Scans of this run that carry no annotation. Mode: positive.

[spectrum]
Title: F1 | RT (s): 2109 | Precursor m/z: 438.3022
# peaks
137.0950,0.09
141.0120,0.10
142.0363,0.10
142.0884,0.09
149.0767,0.09
155.0140,0.12
159.1171,0.10
184.1224,0.10
186.9799,0.09
207.1203,0.10
222.9505,0.11
238.8869,0.09
266.2857,1.00
267.2881,0.17
284.2977,0.18
284.3292,0.11
286.3041,0.09
314.0639,0.09
325.8791,0.10
358.1566,0.10
360.3048,0.09
383.3416,0.10

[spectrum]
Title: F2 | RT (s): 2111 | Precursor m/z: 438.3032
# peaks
71.9980,0.12
155.0123,0.17
157.0988,0.12
162.0367,0.12
180.1455,0.13
191.1025,0.12
209.1311,0.11
223.0893,0.11
225.1141,0.11
243.1405,0.12
250.1793,0.11
264.2726,0.27
266.2853,1.00
267.2877,0.20
275.2165,0.12
284.2991,0.25
315.1288,0.17
320.1931,0.15
321.2150,0.12
374.2703,0.12
435.2156,0.23
435.2745,0.26

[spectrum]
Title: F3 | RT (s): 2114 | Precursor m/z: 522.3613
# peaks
125.0000,0.09
135.1201,0.06
137.0986,0.05
155.0124,0.09
173.0205,0.15
176.9888,0.06
184.0740,1.00
185.0758,0.08
195.0061,0.10
197.0843,0.07
207.1344,0.05
231.2683,0.05
258.1060,0.07
263.2415,0.07
265.2599,0.08
305.1716,0.09
337.2762,0.19
339.2873,0.58
340.2935,0.11
350.2752,0.06
463.2258,0.07
522.3570,0.06

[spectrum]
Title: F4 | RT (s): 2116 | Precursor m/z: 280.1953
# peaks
134.0967,0.06
136.1088,0.09
136.9358,0.05
137.0591,0.06
149.0837,0.06
150.0908,0.12
152.1069,0.22
153.1129,0.05
154.0606,0.05
158.0723,0.05
165.1037,0.07
169.0488,0.05
194.0810,0.17
195.0900,0.46
195.1176,0.07
196.0927,0.07
223.9789,0.06
224.1293,1.00
225.1318,0.15
225.1572,0.05
251.1561,0.08
280.1951,0.13

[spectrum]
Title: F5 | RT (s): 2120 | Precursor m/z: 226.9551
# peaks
117.0679,0.58
118.0640,0.57
122.1037,0.48
137.0940,0.68
137.9634,0.51
139.0027,0.46
139.1200,0.51
145.9301,0.46
153.1242,0.50
155.9719,0.46
159.0513,0.58
161.1092,0.52
177.0022,0.51
179.0078,0.49
182.9668,0.49
186.1346,0.58
201.0714,0.54
203.1390,1.00
207.1289,0.49
208.0629,0.46
212.1208,0.69
224.0933,0.48

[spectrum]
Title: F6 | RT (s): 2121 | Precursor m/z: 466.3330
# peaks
125.0612,0.42
146.1031,0.53
148.9966,0.45
155.0141,0.47
167.1643,0.42
177.0921,0.41
189.1313,0.46
195.1035,0.42
209.1657,0.53
216.1127,0.42
219.1251,0.44
248.1079,0.42
251.8869,0.43
279.1660,0.52
280.9962,0.43
292.3015,1.00
341.6545,0.49
360.0783,0.40
406.2581,0.39
419.0947,0.40
444.2178,0.42
464.3272,0.43

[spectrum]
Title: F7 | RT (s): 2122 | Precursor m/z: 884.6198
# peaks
133.0890,0.73
136.0715,0.86
137.0591,1.00
146.9792,0.75
158.9811,0.86
167.9802,0.86
184.0739,0.77
199.1150,0.75
288.9141,0.86
329.2546,0.93
336.9298,0.91
345.2289,0.79
365.1445,0.80
379.0285,0.73
395.2442,0.98
432.2632,0.91
457.2874,0.79
502.8943,0.79
515.8229,0.82
573.4556,0.80
613.3624,0.86
616.3602,0.77

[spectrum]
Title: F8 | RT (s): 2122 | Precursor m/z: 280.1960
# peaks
122.0972,0.03
136.0784,0.05
136.1139,0.04
137.1025,0.05
150.0924,0.14
151.0977,0.05
152.1073,0.19
153.1082,0.06
158.2049,0.04
158.9712,0.04
164.1089,0.06
178.1288,0.04
182.1157,0.04
194.0809,0.07
195.0888,0.38
196.0907,0.08
209.1083,0.06
210.1253,0.03
224.1284,1.00
225.1295,0.08
250.1405,0.04
258.0656,0.04

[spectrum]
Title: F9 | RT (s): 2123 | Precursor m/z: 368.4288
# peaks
123.0814,0.06
127.1087,0.05
128.9965,0.05
136.0855,0.04
147.1167,0.04
151.0498,0.04
175.1132,0.05
175.1580,0.05
185.1655,0.04
192.9626,0.04
208.1273,0.04
215.1434,0.04
229.1899,0.04
239.1760,0.05
254.7733,0.04
277.1333,0.05
279.1960,0.04
297.1100,0.05
304.9377,0.04
348.2690,0.05
352.3889,0.04
368.4257,1.00

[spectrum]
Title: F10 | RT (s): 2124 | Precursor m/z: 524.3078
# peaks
78.9034,0.09
155.0092,0.17
155.0396,0.10
165.1345,0.11
173.0203,0.18
176.9282,0.10
177.1584,0.09
179.1782,0.09
184.0733,0.91
184.1252,0.10
185.0697,0.12
247.2403,0.27
249.2620,0.10
266.2548,0.15
269.1610,0.09
275.7448,0.09
287.1257,0.10
337.2770,0.21
339.2906,1.00
340.2889,0.35
504.3377,0.13
521.3445,0.10

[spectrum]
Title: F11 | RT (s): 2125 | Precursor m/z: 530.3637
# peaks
120.9668,0.08
146.9825,0.14
159.1113,0.07
198.0951,0.07
198.9683,0.07
217.1869,0.07
242.7967,0.07
265.0695,0.07
289.0359,0.07
321.1760,0.09
335.1707,0.08
341.3105,0.11
359.1674,0.07
360.1827,0.08
365.3486,0.09
366.9250,0.07
367.3247,0.09
399.2709,0.07
471.2859,1.00
472.2846,0.47
473.2635,0.09
485.2737,0.20

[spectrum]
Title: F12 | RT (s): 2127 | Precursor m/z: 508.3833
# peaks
125.0009,0.19
143.0071,0.04
158.9635,0.04
166.0607,0.14
166.0867,0.07
167.9828,0.08
173.0196,0.05
184.0744,1.00
185.0764,0.20
185.1274,0.04
211.0650,0.04
307.2036,0.04
333.3079,0.04
347.2971,0.04
365.3062,0.08
366.3088,0.06
407.2484,0.04
447.2250,0.12
448.2323,0.07
449.2401,0.07
505.3356,0.15
506.3654,0.05

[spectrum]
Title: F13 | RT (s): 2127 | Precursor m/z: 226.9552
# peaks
131.0051,0.79
139.1129,1.00
141.0639,0.62
143.0618,0.82
143.9598,0.73
149.0329,0.84
154.9825,0.89
155.0865,0.46
162.9949,0.66
163.0228,0.64
170.1052,0.75
180.1108,0.75
181.0460,0.75
181.0754,0.68
181.1236,0.59
184.9786,0.77
187.1729,0.55
191.1465,0.46
198.1341,0.77
205.1134,0.73
224.1112,0.84
225.1398,0.66

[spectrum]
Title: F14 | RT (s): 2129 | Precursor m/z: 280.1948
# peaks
114.0009,0.04
119.0831,0.05
135.1592,0.04
136.1104,0.04
150.0911,0.24
152.1050,0.12
153.1193,0.04
162.0520,0.04
165.0923,0.06
182.1201,0.04
194.0814,0.08
195.0895,0.22
196.0985,0.09
197.0973,0.04
206.1199,0.04
208.1087,0.04
218.0403,0.04
224.1304,1.00
225.0604,0.04
225.1346,0.14
226.1326,0.05
250.1559,0.05

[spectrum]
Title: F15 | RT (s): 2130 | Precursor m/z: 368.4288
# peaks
66.9699,0.05
135.0390,0.05
135.0806,0.05
135.1153,0.06
139.0027,0.05
141.1301,0.06
179.0689,0.05
180.0965,0.05
181.0781,0.06
188.8306,0.05
195.0701,0.05
205.0451,0.05
211.1084,0.05
218.0139,0.05
225.1051,0.05
226.1415,0.05
245.0169,0.06
255.2494,0.05
279.1593,0.05
292.2153,0.06
300.8954,0.08
368.4271,1.00

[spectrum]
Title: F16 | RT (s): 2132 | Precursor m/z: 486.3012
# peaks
120.9685,0.13
129.9808,0.14
146.0142,0.15
173.0247,0.16
176.9948,1.00
195.0025,0.52
216.1478,0.13
222.1081,0.17
244.0935,0.13
250.1826,0.13
363.2920,0.22
364.3228,0.15
365.2986,0.25
366.3103,0.20
373.2057,0.12
425.2422,0.23
426.2568,0.15
443.2568,0.57
444.2611,0.18
445.2682,0.38
446.2693,0.16
447.2537,0.22

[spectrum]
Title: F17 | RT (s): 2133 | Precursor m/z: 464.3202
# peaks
123.0393,0.04
124.1114,0.05
135.1157,0.04
137.1345,0.04
149.1309,0.04
155.0095,0.09
173.0230,0.05
184.0874,0.04
220.2806,0.04
237.1446,0.04
292.3006,1.00
293.3050,0.15
294.2210,0.04
294.3059,0.08
295.1187,0.04
295.1528,0.04
310.3145,0.18
311.3168,0.08
327.2795,0.07
351.1880,0.04
390.2810,0.08
461.2812,0.04

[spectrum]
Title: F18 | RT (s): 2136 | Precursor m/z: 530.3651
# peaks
146.9821,0.11
172.0088,0.04
235.1277,0.04
264.2605,0.04
317.2147,0.06
365.1974,0.04
365.3018,0.06
366.3154,0.05
395.2281,0.05
405.3064,0.06
427.2682,0.04
467.2651,0.05
469.2648,0.10
470.2731,0.05
471.2842,1.00
472.2867,0.33
473.2826,0.12
474.2745,0.05
475.2636,0.04
485.2666,0.11
488.3239,0.04
493.3174,0.04

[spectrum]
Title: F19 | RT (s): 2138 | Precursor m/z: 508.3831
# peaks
124.9997,0.30
166.0635,0.10
167.9792,0.15
181.0223,0.04
184.0737,1.00
185.0748,0.10
185.1095,0.03
185.9933,0.06
240.0990,0.06
258.1122,0.04
264.2702,0.03
334.3141,0.03
365.3086,0.04
417.2889,0.03
437.4084,0.03
447.2236,0.17
448.2264,0.03
451.2210,0.05
490.3573,0.04
505.3285,0.11
506.3610,0.04
508.3765,0.21

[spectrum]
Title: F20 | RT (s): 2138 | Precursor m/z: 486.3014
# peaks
132.9880,0.07
158.9684,0.08
161.1343,0.08
162.9376,0.07
176.9927,1.00
195.0092,0.18
200.2219,0.07
207.1144,0.07
220.0325,0.11
247.2128,0.07
280.9110,0.07
328.2989,0.09
363.2864,0.29
364.2962,0.07
401.9528,0.07
403.8007,0.07
425.2453,0.16
426.2460,0.08
443.2519,0.76
444.2584,0.17
445.2663,0.13
447.2492,0.16

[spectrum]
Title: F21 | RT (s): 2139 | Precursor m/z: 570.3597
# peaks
146.9820,0.44
147.0105,0.17
158.9653,0.74
167.9828,0.19
209.1224,0.16
217.1280,0.17
226.1563,0.17
226.9489,0.53
229.1565,0.15
265.1825,0.15
351.1577,0.15
365.3174,0.17
366.3230,0.18
456.8619,0.17
463.2224,0.41
464.2161,0.23
481.2317,0.23
511.2788,1.00
512.1845,0.18
512.2735,0.26
513.2816,0.15
568.2529,0.17

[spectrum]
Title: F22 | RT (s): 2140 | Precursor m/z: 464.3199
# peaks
121.1017,0.02
137.1299,0.02
142.0286,0.03
155.0111,0.06
177.0773,0.03
177.1371,0.02
207.0631,0.03
260.9837,0.02
291.1830,0.02
292.3019,1.00
293.3030,0.19
294.3080,0.02
305.1914,0.02
310.3108,0.22
311.3165,0.06
327.2884,0.05
390.2788,0.05
391.2719,0.02
407.2326,0.02
419.2820,0.02
462.3699,0.03

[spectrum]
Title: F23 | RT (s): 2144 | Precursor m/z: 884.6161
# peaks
80.0307,0.87
168.0833,0.85
175.0473,0.73
176.0089,0.72
183.0650,0.81
184.0715,0.70
221.1223,0.78
228.1434,0.66
228.9550,0.67
253.0970,0.67
298.9153,0.78
301.1852,0.75
312.9969,0.72
340.9492,0.72
371.2375,0.75
373.2747,0.70
417.3745,0.72
459.2495,1.00
472.2516,0.78
477.2339,0.79
530.2562,0.67
870.7288,0.67

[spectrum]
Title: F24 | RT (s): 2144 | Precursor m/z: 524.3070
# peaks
88.0566,0.09
134.9997,0.13
135.1147,0.13
149.1344,0.13
150.1346,0.11
155.0105,0.12
173.0211,0.17
184.0757,0.19
242.0504,0.10
247.2499,0.15
265.2509,0.11
339.2923,1.00
340.2924,0.26
341.3397,0.12
352.2872,0.09
353.2963,0.10
421.2995,0.12
469.2689,0.13
485.2575,0.09
520.4119,0.10
521.3341,0.12
521.3800,0.10

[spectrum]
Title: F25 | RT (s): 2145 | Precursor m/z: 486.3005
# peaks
119.0860,0.11
120.9648,0.17
145.9989,0.34
151.1084,0.10
162.9443,0.11
169.0618,0.11
176.9933,0.90
195.0068,0.24
196.0435,0.13
221.1208,0.10
253.0718,0.11
256.2290,0.10
363.2887,0.28
425.2350,0.15
427.2427,0.10
443.2519,1.00
444.2530,0.18
445.2637,0.15
445.3355,0.12
447.2691,0.10
477.4644,0.10
482.4261,0.10

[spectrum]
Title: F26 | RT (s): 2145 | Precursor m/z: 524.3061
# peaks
125.0124,0.11
135.1134,0.19
155.0115,0.35
165.1658,0.16
173.0206,0.24
184.0770,0.17
191.0669,0.11
195.1049,0.12
219.1429,0.11
226.9497,0.14
233.1059,0.13
234.8018,0.13
242.0382,0.11
253.2743,0.12
265.2503,0.19
270.2870,0.12
337.2799,0.25
339.2910,1.00
340.2948,0.25
352.2869,0.25
393.1753,0.11
469.2709,0.32

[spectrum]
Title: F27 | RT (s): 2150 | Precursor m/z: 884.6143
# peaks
158.9623,0.18
169.0979,0.12
177.0663,0.10
226.9511,0.25
251.0796,0.11
256.2574,0.12
270.9729,0.19
277.9943,0.13
339.1451,0.11
347.9496,0.11
351.1504,0.11
365.1094,0.11
371.1724,0.12
401.2159,0.11
424.2515,0.11
430.8960,0.14
508.2862,0.11
528.3210,0.12
542.8993,0.10
669.4943,0.10
722.5679,0.11
884.6061,1.00

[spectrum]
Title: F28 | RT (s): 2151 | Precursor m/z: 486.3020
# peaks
125.0613,0.20
138.0854,0.23
146.0049,0.18
149.1351,0.19
158.9637,0.20
170.1158,0.17
176.9936,0.90
178.0037,0.17
182.1152,0.17
195.0113,0.19
275.1590,0.20
282.1608,0.18
282.2777,0.21
301.1302,0.29
323.1500,0.17
363.2905,0.38
375.2388,0.19
425.2424,0.43
443.2567,1.00
444.2549,0.19
445.2625,0.30
447.2624,0.18

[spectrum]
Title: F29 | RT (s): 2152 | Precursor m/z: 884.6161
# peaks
137.1290,0.14
153.8091,0.16
158.9687,0.18
184.0741,0.13
187.0806,0.14
197.1224,0.15
200.9544,0.17
226.9500,0.34
265.2607,0.15
279.0432,0.15
280.9964,0.13
296.1375,0.14
336.9264,0.14
409.2577,0.15
421.2347,0.15
479.3216,0.14
488.8808,0.14
546.3801,0.18
577.1378,0.14
581.5648,0.13
724.6440,0.16
884.6035,1.00

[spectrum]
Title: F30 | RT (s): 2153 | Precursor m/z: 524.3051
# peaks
155.0095,0.21
161.1346,0.08
173.0212,0.21
184.0763,0.25
260.9934,0.11
265.2552,0.13
269.0403,0.09
270.2740,0.24
275.1196,0.08
281.2898,0.10
308.2173,0.09
309.1675,0.11
339.2882,1.00
340.2947,0.17
340.3659,0.12
341.2946,0.12
352.2881,0.29
354.2914,0.13
366.3882,0.10
411.2956,0.08
469.2701,0.11
471.2830,0.13

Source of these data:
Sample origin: Homo sapiens
MS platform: maXis
Preparation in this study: Sputum collected in liquid nitrogen dewar; extracted with ethyl acetate and methanol; 1 hour HPLC run on maXis QTOF.
Material: sputum
Clinical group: cystic fibrosis
Method: maXis, HPLC 1 hour
Title: HPLC CF Sputa Ex v St May 2014 maxis
